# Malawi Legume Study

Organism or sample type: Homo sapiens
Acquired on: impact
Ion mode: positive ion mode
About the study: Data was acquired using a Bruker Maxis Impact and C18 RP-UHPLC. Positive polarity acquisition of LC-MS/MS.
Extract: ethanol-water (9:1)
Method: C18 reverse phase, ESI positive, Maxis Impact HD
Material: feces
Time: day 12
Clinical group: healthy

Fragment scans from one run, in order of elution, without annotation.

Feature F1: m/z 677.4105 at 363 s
strong (>30%): 677.412
medium (5-30%): 90.047 182.124 184.071 231.101 235.020 278.906 286.015 312.120 331.952 338.110 343.216 352.798 367.336 369.016 376.385 457.159 536.534 537.523 541.522 607.249 631.380

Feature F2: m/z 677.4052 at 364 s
strong (>30%): 677.411
medium (5-30%): 109.105 145.051 183.027 212.068 248.142 345.984 362.873 457.026 466.326 494.097 501.302 524.254 538.531 573.363 589.375 596.840 604.399 615.013 622.326 631.396 646.948

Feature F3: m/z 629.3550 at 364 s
strong (>30%): 629.352
medium (5-30%): 85.027 158.962 179.115 205.120 215.094 241.104 293.927 313.274 342.279 349.228 411.253 428.309 441.853 449.286 467.297 468.293 498.256 623.733 623.940 626.336 626.869

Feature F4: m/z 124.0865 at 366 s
strong (>30%): 124.087
weak (<5%): 83.049

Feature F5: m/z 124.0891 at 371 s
strong (>30%): 124.087
weak (<5%): 83.061 84.036 96.078 102.038

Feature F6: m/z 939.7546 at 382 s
strong (>30%): 339.222 357.232 639.488 640.490
medium (5-30%): 321.211 340.225 345.239 375.244 641.497
weak (<5%): 358.236 376.249

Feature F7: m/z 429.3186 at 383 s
strong (>30%): 429.321
medium (5-30%): 161.068 217.132 227.095 269.964 290.162 357.224 413.330 426.364 427.354
weak (<5%): 123.038 151.063 158.967 171.150 180.152 181.156 245.088 262.268 282.864 321.222 379.044 426.255

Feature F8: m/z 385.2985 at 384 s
strong (>30%): 385.293
medium (5-30%): 85.103 99.081 105.069 123.044 149.060 163.153 181.202 185.097 190.137 214.960 259.245 296.299 324.187 336.652 341.155 345.242 353.652 357.236 367.331 382.092 383.285

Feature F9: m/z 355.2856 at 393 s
strong (>30%): 355.281
medium (5-30%): 125.133 229.155 335.311
weak (<5%): 75.006 93.030 98.986 101.038 124.998 148.120 177.127 184.075 199.147 230.144 267.005 285.094 288.912 295.155 313.297 330.020 344.127 353.190

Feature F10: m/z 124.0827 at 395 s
strong (>30%): 124.086
weak (<5%): 83.060 84.043 84.959 116.971

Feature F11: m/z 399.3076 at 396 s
strong (>30%): 399.308
medium (5-30%): 85.028 93.015 339.225
weak (<5%): 129.078 141.089 147.118 167.034 168.041 184.074 191.103 205.044 209.113 250.174 282.993 284.269 328.142 341.258 348.178 358.259 360.703 382.402

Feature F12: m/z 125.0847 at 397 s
strong (>30%): 125.085
medium (5-30%): 84.959 102.973

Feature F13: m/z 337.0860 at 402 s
strong (>30%): 109.110 117.067 184.978 208.871 228.076 231.001 241.015 310.847 311.999 326.085 326.118 335.141 335.190 335.278

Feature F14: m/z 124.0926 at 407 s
strong (>30%): 84.961 97.079 99.947 107.061

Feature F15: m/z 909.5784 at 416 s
strong (>30%): 909.572
medium (5-30%): 87.044 111.081 183.060 184.076 195.968 224.886 226.910 265.012 317.065 337.048 363.985 423.794 526.296 553.887 790.718 805.022 860.214 863.577 904.231 905.627 906.641

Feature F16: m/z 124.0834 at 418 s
strong (>30%): 124.087
weak (<5%): 83.044 83.061 97.024 106.070 107.063

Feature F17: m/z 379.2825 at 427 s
strong (>30%): 379.284
medium (5-30%): 111.009 123.083 151.097 189.040 294.286 328.108 340.214 343.180 363.280 377.187 377.266 377.322
weak (<5%): 121.061 178.008 184.075 254.143 264.844 333.944 377.003

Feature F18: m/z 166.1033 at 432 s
strong (>30%): 124.087
medium (5-30%): 81.040 85.041 93.057 102.969 107.042 120.079 125.072 148.053 149.073 149.091 150.068

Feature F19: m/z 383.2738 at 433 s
strong (>30%): 383.277
medium (5-30%): 80.942 95.088 137.064 147.119 195.978 197.082 197.110 205.971 208.036 219.123 245.062 293.125 324.335 331.118 338.221 339.354 381.120 381.145 381.192
weak (<5%): 121.069 185.077

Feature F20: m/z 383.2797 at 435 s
strong (>30%): 383.279
medium (5-30%): 87.044 101.068 122.031 131.085 135.117 137.064 152.011 159.085 173.133 184.074 210.099 249.106 250.126 251.972 297.255 339.356 357.974 381.132 381.200 381.258 381.328

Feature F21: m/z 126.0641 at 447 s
strong (>30%): 126.067
medium (5-30%): 116.972 124.100

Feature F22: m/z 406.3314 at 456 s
strong (>30%): 406.332
medium (5-30%): 87.044 108.052 159.081 173.094 177.124 184.075 190.015 225.065 227.010 269.177 302.922 328.072 339.143 339.224 360.322 361.327 390.134
weak (<5%): 164.101 236.107 369.322 404.083

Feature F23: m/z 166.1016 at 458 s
strong (>30%): 124.087 166.098
medium (5-30%): 125.084 137.085 148.090
weak (<5%): 81.041 83.019 83.088 85.048 120.079 122.071 142.031

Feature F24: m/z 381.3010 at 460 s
strong (>30%): 381.301
medium (5-30%): 130.080 166.994 203.033 343.239 362.687
weak (<5%): 117.084 141.066 167.026 169.055 179.096 184.074 205.120 233.934 239.093 242.849 254.056 297.076 300.989 325.158 359.322 366.337

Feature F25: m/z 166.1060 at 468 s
strong (>30%): 124.087
medium (5-30%): 81.041 107.063 125.058 125.074 148.089 149.075
weak (<5%): 80.945 124.051 149.097

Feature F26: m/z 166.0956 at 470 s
strong (>30%): 124.086 166.098
medium (5-30%): 125.070
weak (<5%): 79.054 81.042 84.043 107.057 125.099 143.978 150.066

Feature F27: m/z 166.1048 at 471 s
strong (>30%): 124.087
medium (5-30%): 109.074 120.090 125.079 148.092 151.010
weak (<5%): 110.072 123.971 124.056 126.086

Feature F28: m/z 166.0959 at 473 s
strong (>30%): 124.088
medium (5-30%): 81.040 107.060 108.063 120.078 123.095 125.082 148.087
weak (<5%): 80.949 82.025 121.079 123.837 139.089 147.085 149.058

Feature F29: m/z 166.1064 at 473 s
strong (>30%): 124.087
medium (5-30%): 83.061 84.964 120.078 125.085
weak (<5%): 95.082 123.053 126.058

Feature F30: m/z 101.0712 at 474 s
strong (>30%): 101.072
medium (5-30%): 83.086

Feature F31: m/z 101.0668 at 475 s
strong (>30%): 83.087 84.079 89.002

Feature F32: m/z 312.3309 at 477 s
strong (>30%): 312.330
medium (5-30%): 184.891 225.030 270.280 310.313
weak (<5%): 138.003 151.015 232.217 251.237 271.283 285.179 297.162 310.244

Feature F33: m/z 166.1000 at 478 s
strong (>30%): 124.088 166.100
medium (5-30%): 84.048 107.062 148.088
weak (<5%): 81.044 121.078 124.027 125.070 125.092 151.074

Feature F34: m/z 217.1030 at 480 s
strong (>30%): 90.976 109.080 111.058 146.070 153.946 157.103 175.097 187.087 199.099

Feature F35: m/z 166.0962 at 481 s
strong (>30%): 124.089
medium (5-30%): 84.046 108.058 120.082 123.079 125.070 133.977 138.087 148.096 149.071 152.097 156.155
weak (<5%): 83.061

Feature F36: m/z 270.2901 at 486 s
strong (>30%): 95.087 123.045 147.021 153.099 186.061 195.220 209.111 230.142 231.126
medium (5-30%): 179.004 184.888

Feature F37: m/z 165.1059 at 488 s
strong (>30%): 124.087
medium (5-30%): 81.035 120.081 121.078 121.996 125.080 126.072 136.073 148.089
weak (<5%): 147.090

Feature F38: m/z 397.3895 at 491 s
strong (>30%): 397.389
medium (5-30%): 83.086 86.098 95.086 97.101 108.091 109.103 133.106 135.118 137.135 147.121 147.143 158.961 161.138 165.161 173.141 175.150 203.185 215.178 229.201 313.222 393.306

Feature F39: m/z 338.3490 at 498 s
strong (>30%): 83.084 100.076 111.118 128.110 132.991 135.116 138.127 181.186 184.893 210.225 212.115 221.222 254.287 256.268 266.119 266.259 292.288 321.312 322.323
medium (5-30%): 109.106 156.143 185.087

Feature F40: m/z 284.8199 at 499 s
strong (>30%): 80.948 84.073 85.104 109.103 113.056 154.026 167.144 169.039 191.111 213.096 214.100 216.932 241.961 242.278 244.087 281.904 283.170
medium (5-30%): 82.073 83.091 210.115

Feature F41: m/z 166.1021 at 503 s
strong (>30%): 124.089 166.098
medium (5-30%): 125.074 125.091 148.087
weak (<5%): 102.945 109.082 149.088 150.099

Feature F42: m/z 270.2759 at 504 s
strong (>30%): 123.077 124.084 161.106 181.083 189.118 226.086 230.139 231.127 265.990

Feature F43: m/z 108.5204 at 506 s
strong (>30%): 108.081
medium (5-30%): 108.056

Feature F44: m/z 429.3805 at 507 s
strong (>30%): 226.953 427.311 429.381
medium (5-30%): 90.976 123.115 134.107 135.003 137.136 145.107 151.115 169.042 188.103 229.159 233.228 242.846 284.811 302.978 303.273 388.183 427.118 427.268 427.375

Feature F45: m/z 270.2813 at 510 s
strong (>30%): 270.281
medium (5-30%): 90.977 163.134 173.093 186.045 230.144 231.128 254.131
weak (<5%): 148.088 172.087 184.885 234.830 254.252

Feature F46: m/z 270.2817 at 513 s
strong (>30%): 270.279
medium (5-30%): 124.089 142.953 230.142 231.127 253.121
weak (<5%): 135.006 146.085 148.084 165.124 187.131 199.097 226.215 252.122

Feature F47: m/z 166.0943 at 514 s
strong (>30%): 124.086 166.098
medium (5-30%): 83.058 125.081 148.086 149.081
weak (<5%): 84.045 124.059

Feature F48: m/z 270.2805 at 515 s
strong (>30%): 230.143 270.281
medium (5-30%): 95.042 124.086 148.087 185.943 231.121 240.233
weak (<5%): 183.093 211.081

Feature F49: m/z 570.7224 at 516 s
strong (>30%): 570.718
medium (5-30%): 115.076 117.090 120.837 127.071 140.067 173.071 178.087 184.890 186.123 190.900 212.910 226.956 280.062 300.289 303.825 315.884 324.832 371.183 427.231 427.768 553.396

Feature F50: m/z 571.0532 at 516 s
strong (>30%): 571.055
medium (5-30%): 81.029 117.096 134.090 151.150 186.121 195.008 215.152 233.179 247.829 300.220 313.203 352.802 383.250 389.251 389.907 487.824 547.479 562.410 568.416 568.561 569.323

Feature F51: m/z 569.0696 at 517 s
strong (>30%): 81.030 117.092 184.891 215.145 216.925 226.953 233.172 244.168 275.079 279.120 283.273 331.228 371.231 400.774 409.276 537.293 565.561 566.567 567.207
medium (5-30%): 115.967 282.294 495.344

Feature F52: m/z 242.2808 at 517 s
strong (>30%): 242.284
medium (5-30%): 85.101 87.976 100.120 121.075 138.070 150.066 154.067 164.113 175.017 186.096 193.138 202.902
weak (<5%): 232.100

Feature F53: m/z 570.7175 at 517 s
strong (>30%): 570.717
medium (5-30%): 81.030 117.088 157.109 169.035 185.886 186.124 273.189 559.138 568.341
weak (<5%): 99.082 204.155 234.976 305.875 344.909 352.245 389.248 389.859 409.283 421.193 461.823 497.225

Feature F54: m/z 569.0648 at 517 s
strong (>30%): 117.091 145.106 158.960 162.915 175.131 176.132 177.123 184.900 191.026 195.959 215.145 227.043 239.091 245.158 292.216 362.947 446.704 474.932 524.135 532.169 566.574 567.347

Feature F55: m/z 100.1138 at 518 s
strong (>30%): 83.085 100.111
medium (5-30%): 88.000

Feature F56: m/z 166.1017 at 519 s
strong (>30%): 124.087 166.098
medium (5-30%): 125.094
weak (<5%): 81.044 123.100 148.085 148.889

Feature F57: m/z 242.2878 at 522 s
strong (>30%): 242.287
medium (5-30%): 87.979 124.076 156.067 160.118 188.131 195.968 212.101
weak (<5%): 150.101

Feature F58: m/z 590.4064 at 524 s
strong (>30%): 587.551 588.557
medium (5-30%): 120.988 184.886 244.158 284.817 287.198 291.090 300.997 313.727 352.807 371.345 426.735 452.975 494.897 556.060 587.393 587.497 587.964 588.389 588.891 590.409

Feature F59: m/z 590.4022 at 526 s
strong (>30%): 587.548 588.549 590.399
medium (5-30%): 81.030 117.091 175.131 184.893 186.121 215.146 216.925 244.171 388.847 477.933 588.882
weak (<5%): 142.939 157.105 233.173 259.122 267.841 273.179 305.867 588.756

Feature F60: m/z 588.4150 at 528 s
strong (>30%): 117.092 118.097 133.044 175.135 184.890 186.127 215.147 247.833 284.817 297.776 299.142 302.212 345.990
medium (5-30%): 86.092 259.847 273.180 322.202 505.335 563.384 586.472
